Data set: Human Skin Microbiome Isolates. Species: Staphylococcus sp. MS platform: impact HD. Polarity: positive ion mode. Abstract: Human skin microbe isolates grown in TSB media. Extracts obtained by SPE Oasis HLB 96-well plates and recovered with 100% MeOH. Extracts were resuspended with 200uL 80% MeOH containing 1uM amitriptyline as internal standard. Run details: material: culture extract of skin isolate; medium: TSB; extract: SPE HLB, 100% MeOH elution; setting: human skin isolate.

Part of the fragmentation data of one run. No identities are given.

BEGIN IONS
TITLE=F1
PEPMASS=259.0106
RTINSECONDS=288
105.0412 97
112.9636 96
130.9747 999
131.9771 78
148.9881 754
166.9585 108
167.0008 390
184.9686 152
202.9825 64
229.0436 88
END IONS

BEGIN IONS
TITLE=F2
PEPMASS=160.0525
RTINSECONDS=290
92.9892 141
115.0263 229
117.0306 143
130.0389 999
130.9765 101
131.0434 82
132.0536 181
142.0420 101
143.0478 200
160.0522 363
END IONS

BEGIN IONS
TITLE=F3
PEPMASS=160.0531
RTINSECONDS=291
92.9886 190
112.9604 95
115.0267 243
117.0295 145
130.0389 999
131.0449 86
132.0553 216
142.0403 90
143.0473 315
160.0527 456
END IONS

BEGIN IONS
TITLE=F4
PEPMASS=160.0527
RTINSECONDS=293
83.9819 108
92.9887 93
111.9983 140
115.0251 164
117.0294 226
130.0385 999
131.0421 102
132.0547 152
143.0481 225
160.0526 447
END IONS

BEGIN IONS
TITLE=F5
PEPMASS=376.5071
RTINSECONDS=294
130.9757 343
148.9868 387
166.9567 97
167.0007 207
223.0287 172
255.2169 999
256.2202 161
302.9948 67
358.1944 60
374.3179 104
END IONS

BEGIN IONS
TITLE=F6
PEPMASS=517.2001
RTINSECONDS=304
129.0743 54
140.0433 30
148.9875 57
515.3147 27
515.3563 46
517.1973 999
END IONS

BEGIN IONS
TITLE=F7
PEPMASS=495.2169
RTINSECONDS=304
105.0039 512
106.0059 63
195.0675 35
211.0606 138
212.0612 42
373.1751 35
419.1701 37
439.1506 159
478.2198 84
495.2153 999
END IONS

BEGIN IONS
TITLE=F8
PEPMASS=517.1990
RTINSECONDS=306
130.9765 20
140.0431 19
148.9889 15
184.0539 17
213.0337 13
227.0869 14
515.3691 22
517.1993 999
END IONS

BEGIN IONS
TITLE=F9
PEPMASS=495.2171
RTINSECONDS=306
105.0040 550
106.0069 72
171.0410 40
195.0635 44
211.0598 113
373.1804 36
439.1508 134
440.1517 54
478.2144 65
495.2155 999
END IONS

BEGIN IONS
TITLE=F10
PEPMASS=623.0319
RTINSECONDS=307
331.9438 106
393.9632 240
413.9700 134
415.9666 130
455.9838 205
475.9886 217
477.9855 386
540.0037 999
558.0157 316
623.0317 912
END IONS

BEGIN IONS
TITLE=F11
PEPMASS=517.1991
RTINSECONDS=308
86.0653 22
129.0761 24
150.9849 21
167.0029 25
289.1071 23
461.1408 30
515.3659 41
517.1985 999
END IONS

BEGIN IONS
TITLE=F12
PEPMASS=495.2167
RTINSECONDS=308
105.0043 884
106.0073 121
211.0607 123
212.0638 45
373.1766 50
439.1496 198
440.1599 60
478.2212 72
493.2934 37
495.2183 999
END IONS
